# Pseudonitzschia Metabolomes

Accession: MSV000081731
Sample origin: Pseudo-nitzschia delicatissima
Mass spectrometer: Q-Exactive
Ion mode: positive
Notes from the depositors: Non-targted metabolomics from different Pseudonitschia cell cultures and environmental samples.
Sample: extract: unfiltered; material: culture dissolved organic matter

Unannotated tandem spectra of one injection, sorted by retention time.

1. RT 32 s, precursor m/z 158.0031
[78.9972,69];[97.0077,412];[106.9920,355];[125.0026,1000];[148.0186,21]

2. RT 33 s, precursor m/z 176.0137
[78.9973,36];[97.0078,250];[106.9921,337];[125.0027,1000];[148.0186,43];[158.0032,218];[176.0137,162]

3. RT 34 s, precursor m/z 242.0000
[82.0483,49];[90.9768,250];[122.0714,100];[123.0745,164];[125.0905,38];[139.0979,39];[190.9887,139];[198.0343,79];[200.9730,51];[212.1484,38];[216.0451,46];[218.9507,35];[218.9840,1000];[242.0010,44]

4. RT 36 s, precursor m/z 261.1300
[80.9481,58];[82.9452,30];[89.0421,474];[98.9844,48];[107.0527,144];[125.0000,1000];[144.0533,32];[181.0264,21];[199.0369,59]

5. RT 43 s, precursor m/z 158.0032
[78.9973,51];[84.9599,61];[97.0077,426];[102.9704,21];[106.9921,341];[125.0027,1000];[148.0185,25]

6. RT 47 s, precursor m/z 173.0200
[88.9685,79];[90.9478,61];[98.9843,1000];[105.9349,151];[113.9638,63];[122.0194,50];[123.9455,266];[125.9610,48];[128.9509,444];[131.9743,41];[146.9615,466];[149.9407,100];[149.9606,44];[150.0144,94]

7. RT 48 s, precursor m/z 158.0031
[78.9973,52];[97.0077,410];[106.9921,336];[125.0027,1000]

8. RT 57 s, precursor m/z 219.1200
[85.0289,20];[122.0714,23];[134.0715,21];[146.0605,30];[160.0870,33];[161.0713,37];[172.9404,25];[174.1029,371];[176.9974,35];[187.0735,23];[190.9529,47];[191.0132,55];[202.0501,21];[202.0978,1000]

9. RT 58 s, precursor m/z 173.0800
[86.0966,41];[90.9032,21];[98.9843,333];[122.0195,95];[123.9455,19];[128.9510,31];[131.9297,15];[132.0037,27];[132.1020,12];[146.9616,37];[149.9408,65];[149.9599,11];[150.0145,163];[173.0788,1000]

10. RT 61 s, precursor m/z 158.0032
[78.9973,53];[97.0078,424];[106.9921,339];[125.0027,1000];[148.0187,25]

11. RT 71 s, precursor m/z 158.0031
[78.9973,54];[97.0077,417];[106.9921,333];[125.0027,1000];[148.0186,26]

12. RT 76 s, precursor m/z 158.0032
[78.9973,56];[97.0078,431];[106.9921,349];[125.0027,1000];[148.0186,21]

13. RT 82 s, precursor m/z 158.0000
[78.9973,55];[97.0078,413];[106.9921,342];[125.0027,1000];[148.0188,23]

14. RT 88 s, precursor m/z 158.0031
[78.9973,58];[97.0078,421];[106.9921,333];[125.0027,1000];[148.0187,21]

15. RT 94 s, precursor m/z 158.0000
[78.9973,61];[97.0078,422];[106.9921,337];[125.0027,1000];[148.0187,22]

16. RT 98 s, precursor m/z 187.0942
[90.9478,119];[105.9349,110];[108.9585,51];[113.9638,44];[123.9456,185];[125.9609,49];[128.9509,121];[135.9456,76];[136.9536,65];[146.9615,145];[153.9562,71];[163.9404,246];[181.9511,172];[187.0944,1000]

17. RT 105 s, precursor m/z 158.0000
[78.9973,55];[97.0077,406];[106.9921,345];[125.0027,1000];[148.0187,24]

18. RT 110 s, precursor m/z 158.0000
[78.9973,54];[97.0078,440];[106.9921,346];[125.0027,1000]

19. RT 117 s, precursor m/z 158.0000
[78.9973,57];[97.0078,444];[106.9921,348];[125.0027,1000];[148.0186,24];[158.0034,20]

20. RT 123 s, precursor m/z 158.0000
[78.9973,59];[97.0078,425];[106.9921,340];[125.0027,1000]

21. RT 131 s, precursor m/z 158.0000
[78.9973,55];[84.0446,52];[97.0078,431];[98.0602,47];[106.9921,335];[125.0027,1000];[130.0654,29];[148.0186,22]

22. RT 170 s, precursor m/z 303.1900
[86.0966,1000];[285.0883,28];[303.1932,259]

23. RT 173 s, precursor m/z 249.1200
[188.0945,44];[203.1187,60];[216.0899,76];[231.1131,1000];[249.1237,449]

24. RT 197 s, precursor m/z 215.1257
[169.0761,118];[215.1256,1000]

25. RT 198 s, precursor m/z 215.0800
[114.0915,57];[131.1180,53];[156.1385,30];[169.0762,1000];[215.0823,873]

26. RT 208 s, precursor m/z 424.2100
[95.0731,28];[244.1374,34];[359.4246,36];[364.1853,107];[378.2001,187];[424.2070,1000]

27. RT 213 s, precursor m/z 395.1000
[134.0271,25];[140.0163,23];[168.0658,22];[172.0429,37];[186.0225,42];[186.0762,103];[192.0148,47];[196.0605,47];[200.0377,101];[202.0533,117];[260.0587,1000];[262.0745,42];[307.1287,27];[395.0965,59]

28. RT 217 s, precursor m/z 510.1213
[140.0167,65];[168.0146,35];[172.0425,37];[177.9983,32];[186.0763,42];[192.0151,80];[196.0610,58];[200.0376,56];[202.0535,54];[246.0432,1000];[260.0587,385];[263.0698,51];[381.0784,251];[510.1216,74]

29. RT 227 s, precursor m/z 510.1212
[134.0272,49];[140.0166,81];[168.0152,96];[168.0654,46];[192.0145,178];[196.0607,111];[200.0382,112];[202.0533,75];[230.0481,43];[246.0431,1000];[248.0586,98];[263.0692,51];[381.0788,459];[510.1231,63]

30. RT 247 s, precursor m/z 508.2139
[100.0758,72];[102.0551,333];[128.0707,274];[188.0919,1000]

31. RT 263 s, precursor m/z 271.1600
[98.0601,217];[151.0758,24];[165.0886,1000];[179.0703,21];[193.0860,36];[195.0991,212];[211.1445,162];[221.0817,23];[239.0912,22]

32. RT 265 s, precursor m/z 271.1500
[98.0601,20];[165.0886,1000];[195.0991,215];[271.1518,476]

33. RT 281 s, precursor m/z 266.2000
[134.0460,24];[143.0339,45];[145.0860,23];[157.0497,67];[182.0496,1000];[194.0494,21];[206.1544,20];[231.0700,71];[248.0965,157]

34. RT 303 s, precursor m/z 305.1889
[84.0810,362];[132.0842,1000];[305.1890,144]

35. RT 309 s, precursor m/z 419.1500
[151.0757,39];[253.0982,40];[255.0766,87];[281.0913,279];[309.0867,368];[313.1178,109];[315.0973,142];[328.1046,32];[337.0834,137];[341.1119,274];[369.1085,316];[373.1378,87];[387.1526,79];[401.1337,1000]

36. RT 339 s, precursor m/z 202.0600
[111.0803,42];[118.0863,104];[128.1436,18];[146.9615,19];[160.0761,40];[166.0509,40];[170.1180,24];[172.0164,108];[187.0397,895];[202.0632,1000]

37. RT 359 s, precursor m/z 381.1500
[177.0916,158];[215.1073,171];[229.1229,181];[239.1278,228];[243.1012,163];[257.1173,149];[275.1272,152];[285.1118,206];[303.1232,278];[335.1849,159];[349.1298,165];[363.1430,219];[363.1834,158];[381.1518,1000]

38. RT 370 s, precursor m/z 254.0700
[83.0493,23];[91.0543,21];[118.0652,50];[132.0808,21];[152.0704,23];[162.0188,30];[162.0913,21];[180.0295,84];[198.0399,1000];[212.0556,56];[222.1130,52];[240.0507,288]

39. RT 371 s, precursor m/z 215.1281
[95.0492,227];[95.0856,200];[97.0649,408];[101.0962,266];[113.0962,205];[119.0855,139];[123.0807,148];[129.0911,1000];[137.0962,284];[141.0543,137];[155.0706,261];[155.1068,617];[197.1170,188];[215.1257,649]

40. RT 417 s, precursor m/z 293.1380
[107.0856,205];[125.0961,280];[135.0805,179];[145.1013,191];[147.0806,332];[163.1117,167];[173.0962,192];[187.1117,279];[205.1223,318];[215.1073,310];[232.1097,267];[233.1172,263];[275.1276,512];[293.1364,1000]

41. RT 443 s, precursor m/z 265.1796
[107.0856,412];[131.0855,287];[133.1012,479];[135.0803,225];[145.1013,403];[149.0961,248];[159.0807,345];[163.1121,299];[187.1482,430];[205.1224,212];[215.1437,213];[233.1538,399];[247.1693,271];[265.1784,1000]

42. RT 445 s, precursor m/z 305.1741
[109.0648,210];[137.0599,153];[151.0757,209];[159.1170,143];[161.0963,147];[173.0962,225];[201.1276,643];[205.1225,137];[219.1384,194];[229.1225,369];[245.1537,283];[247.1331,302];[287.1637,344];[305.1729,1000]

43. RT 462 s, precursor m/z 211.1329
[86.0966,158];[93.0700,315];[95.0492,91];[97.0649,128];[99.0441,541];[119.0855,96];[133.1012,312];[151.0759,89];[151.1119,484];[153.0910,101];[169.1224,1000];[179.1070,154];[193.1220,161];[211.1301,558]

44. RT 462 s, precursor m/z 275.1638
[91.0543,204];[105.0698,224];[131.0857,274];[147.0805,255];[155.0853,210];[159.0807,497];[161.0965,184];[169.1012,221];[197.1325,256];[201.1279,197];[215.1429,228];[225.1274,296];[243.1384,337];[275.1626,1000]

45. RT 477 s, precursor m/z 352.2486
[134.0968,199];[174.1276,264];[186.1276,300];[200.1427,270];[202.1593,250];[218.1539,323];[220.1693,202];[286.2167,304];[298.2160,349];[304.2262,665];[311.1614,585];[316.2272,1000];[334.2378,956];[352.2523,747]

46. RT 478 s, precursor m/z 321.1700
[93.0702,38];[107.0858,51];[109.1015,101];[121.1012,38];[123.0808,44];[177.0909,42];[187.1118,38];[201.1274,42];[229.0857,37];[243.1389,48];[261.1483,45];[289.1426,37];[303.1585,51];[321.1678,1000]

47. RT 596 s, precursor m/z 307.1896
[91.0543,190];[93.0700,280];[107.0490,117];[109.0649,123];[117.0699,152];[121.0647,124];[123.0808,111];[129.0547,136];[133.1010,129];[135.0804,199];[163.0756,197];[233.1535,146];[275.1631,147];[307.1869,1000]

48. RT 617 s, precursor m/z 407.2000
[119.0854,25];[123.0806,24];[147.0807,24];[193.0846,41];[219.0996,146];[233.1153,84];[349.1990,36];[369.2043,27];[371.2198,1000];[407.1960,229]

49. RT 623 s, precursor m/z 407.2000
[107.0509,25];[219.0995,126];[233.1150,101];[259.1306,49];[353.2094,26];[371.2198,1000];[407.1948,365]

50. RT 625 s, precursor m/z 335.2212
[93.0699,110];[107.0856,105];[135.1168,220];[149.0962,125];[153.1275,82];[163.0755,680];[175.1119,161];[217.1433,110];[261.1847,272];[281.1898,76];[289.2158,113];[317.1674,89];[317.2107,710];[335.2187,1000]

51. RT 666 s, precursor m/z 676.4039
[242.1542,76];[260.1657,71];[270.1493,84];[288.1592,103];[298.1438,42];[306.1689,61];[316.1548,48];[334.1655,51];[352.1789,20];[444.2366,55];[504.2564,59];[556.3617,67];[616.3818,227];[676.4045,1000]

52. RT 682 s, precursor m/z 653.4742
[242.1533,85];[260.1646,245];[270.1485,139];[272.1642,91];[288.1594,374];[290.1752,105];[298.1421,73];[306.1698,225];[316.1544,270];[334.1652,1000];[352.1764,434];[362.1608,283];[380.1714,281];[394.1868,279]

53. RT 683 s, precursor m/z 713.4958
[242.1543,379];[243.1386,260];[270.1491,472];[288.1590,581];[290.1751,246];[298.1442,404];[316.1542,608];[334.1651,896];[344.1510,243];[352.1755,721];[362.1603,976];[380.1715,1000];[394.1871,482];[450.2480,272]

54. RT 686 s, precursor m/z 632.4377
[203.0702,345];[211.0969,882];[221.0813,438];[235.0967,709];[237.1123,380];[249.0761,352];[263.0905,563];[267.0871,326];[281.1023,632];[295.1173,367];[309.0966,438];[313.1278,1000];[341.1246,714];[359.1346,336]

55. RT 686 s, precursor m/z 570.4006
[189.0914,67];[205.0862,282];[218.1541,64];[219.1583,37];[223.0969,84];[233.0811,161];[251.0916,1000];[261.0765,188];[269.1028,134];[279.0872,188];[292.1542,63];[293.1569,80];[297.0972,70];[311.1118,113]

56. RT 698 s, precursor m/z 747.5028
[159.0809,53];[177.0918,35];[187.0752,92];[189.0917,29];[205.0863,120];[215.0703,25];[223.0972,32];[233.0813,106];[251.0910,139];[269.1017,359];[515.3330,34];[575.3572,72];[687.4834,185];[747.4998,1000]

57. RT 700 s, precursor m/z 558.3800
[161.0599,127];[179.0707,95];[197.0810,124];[207.0652,100];[225.0763,78];[239.0916,376];[252.1231,181];[257.1021,79];[303.1566,155];[334.1257,86];[386.2298,120];[446.2514,181];[498.3552,172];[558.3766,1000]

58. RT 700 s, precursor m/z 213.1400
[113.0166,13];[129.0479,185];[131.0272,47];[145.0429,292];[147.0223,17];[179.1000,61];[195.0943,11];[195.1313,196];[197.1105,88];[213.1420,1000]

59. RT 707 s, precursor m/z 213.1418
[95.0158,7];[113.0167,14];[129.0479,203];[131.0274,52];[145.0428,316];[147.0220,21];[179.0999,70];[195.1312,202];[197.1106,101];[213.1419,1000]

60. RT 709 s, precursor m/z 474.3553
[78.1064,19];[78.8814,19];[151.0759,31];[169.0500,40];[169.0860,39];[197.0817,170];[265.7022,25];[315.3246,24];[348.3101,23];[352.6915,24];[362.2295,110];[417.8831,23];[474.3551,1000]

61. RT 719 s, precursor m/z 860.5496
[216.9235,47];[226.9526,54];[268.1681,33];[296.1655,127];[314.1748,156];[332.1866,31];[342.1721,97];[360.1815,41];[378.1918,32];[649.4692,29];[688.4098,29];[740.5027,43];[800.5276,144];[860.5501,1000]

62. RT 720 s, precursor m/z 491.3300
[82.9448,91];[90.9767,190];[140.1813,12];[158.9635,85];[218.9199,128];[226.9505,91];[337.6656,17];[379.2097,166];[491.3310,1000]

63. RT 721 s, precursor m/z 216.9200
[80.9481,1000];[90.9767,264];[107.9669,23]

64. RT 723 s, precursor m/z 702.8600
[90.9767,452];[158.9642,583];[226.9518,1000];[294.9384,65];[362.9270,241];[430.9110,62]

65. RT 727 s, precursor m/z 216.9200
[80.9481,1000];[90.9767,286];[107.9671,27]

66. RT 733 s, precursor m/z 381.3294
[95.0159,10];[113.0163,6];[129.0479,130];[131.0274,25];[145.0429,193];[347.2877,26];[363.3197,73];[365.2986,41];[381.3300,1000]

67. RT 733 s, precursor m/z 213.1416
[88.0755,8];[95.0156,8];[113.0167,22];[129.0479,201];[131.0273,48];[145.0429,275];[147.0220,19];[179.0997,54];[195.1312,187];[197.1106,84];[213.1419,1000]

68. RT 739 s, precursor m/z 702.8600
[90.9767,390];[158.9642,512];[226.9518,1000];[294.9373,64];[362.9270,199];[430.9148,53]

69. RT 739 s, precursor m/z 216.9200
[80.9480,1000];[90.9767,293];[107.9669,27]

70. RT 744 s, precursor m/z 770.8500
[90.9767,409];[158.9643,523];[226.9518,1000];[294.9396,35];[362.9268,212];[430.9157,124]

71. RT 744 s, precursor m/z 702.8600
[90.9767,342];[158.9643,478];[226.9518,1000];[294.9370,46];[362.9268,222];[430.9148,51]

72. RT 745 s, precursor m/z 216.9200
[80.9481,1000];[90.9767,290];[107.9671,23]

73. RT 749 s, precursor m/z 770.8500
[90.9768,317];[158.9644,498];[226.9519,1000];[294.9393,42];[362.9271,245];[430.9138,123]

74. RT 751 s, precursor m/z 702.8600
[90.9767,372];[158.9643,465];[226.9519,1000];[294.9389,56];[362.9268,221];[430.9140,62]

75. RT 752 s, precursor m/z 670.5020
[83.9687,7];[159.0807,7];[334.1267,31];[428.2433,15];[446.2517,113];[558.3775,229];[670.5036,1000]

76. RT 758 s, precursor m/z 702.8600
[90.9768,372];[158.9643,480];[226.9519,1000];[294.9384,43];[362.9272,211];[430.9147,56]

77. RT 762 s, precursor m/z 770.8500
[90.9767,299];[158.9642,433];[226.9518,1000];[294.9370,51];[362.9267,243];[430.9144,107]

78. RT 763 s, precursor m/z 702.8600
[90.9767,360];[158.9643,457];[226.9518,1000];[294.9385,64];[362.9268,217];[430.9149,52]

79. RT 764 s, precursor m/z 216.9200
[80.9481,1000];[90.9767,295];[107.9669,21]

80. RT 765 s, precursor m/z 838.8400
[90.9767,260];[158.9643,409];[226.9518,1000];[294.9397,76];[362.9265,319];[430.9141,257]

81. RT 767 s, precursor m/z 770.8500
[90.9767,302];[158.9642,472];[226.9518,1000];[294.9383,51];[362.9270,225];[430.9138,124]

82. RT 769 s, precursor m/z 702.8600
[90.9767,375];[158.9643,491];[226.9518,1000];[294.9383,51];[362.9265,194];[430.9154,48]

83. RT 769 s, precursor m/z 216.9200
[80.9481,1000];[90.9767,279]

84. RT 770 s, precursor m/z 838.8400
[90.9767,273];[158.9642,417];[226.9517,1000];[294.9382,56];[362.9267,243];[430.9145,213];[498.9026,32]

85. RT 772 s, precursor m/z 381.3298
[92.9016,6];[113.0168,7];[129.0480,123];[131.0277,30];[145.0430,178];[147.0218,8];[290.1547,6];[347.2874,27];[363.3199,55];[365.2993,25];[381.3302,1000]

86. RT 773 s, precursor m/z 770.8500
[90.9767,316];[158.9643,440];[226.9518,1000];[294.9379,28];[362.9268,202];[430.9146,96]

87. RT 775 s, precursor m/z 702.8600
[90.9767,411];[158.9643,576];[226.9518,1000];[294.9381,51];[362.9267,224];[430.9146,49]

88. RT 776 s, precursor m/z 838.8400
[90.9767,278];[158.9643,403];[226.9518,1000];[294.9381,30];[362.9267,263];[430.9145,216]

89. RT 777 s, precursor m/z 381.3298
[94.0622,6];[95.0161,5];[129.0480,112];[131.0273,12];[145.0429,149];[147.0232,7];[189.7940,6];[274.8785,6];[305.8511,5];[347.2877,21];[363.3196,72];[365.2990,28];[381.3301,1000]

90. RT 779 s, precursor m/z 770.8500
[90.9767,427];[158.9643,512];[226.9518,1000];[294.9385,44];[362.9269,225];[430.9140,135]

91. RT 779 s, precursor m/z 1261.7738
[77.0236,44];[112.9054,54];[139.0576,55];[203.1439,81];[219.1750,929];[371.3158,52];[484.2466,54];[489.5545,48];[499.7788,50];[747.1551,62];[963.3768,55];[1129.6866,104];[1157.6901,1000]
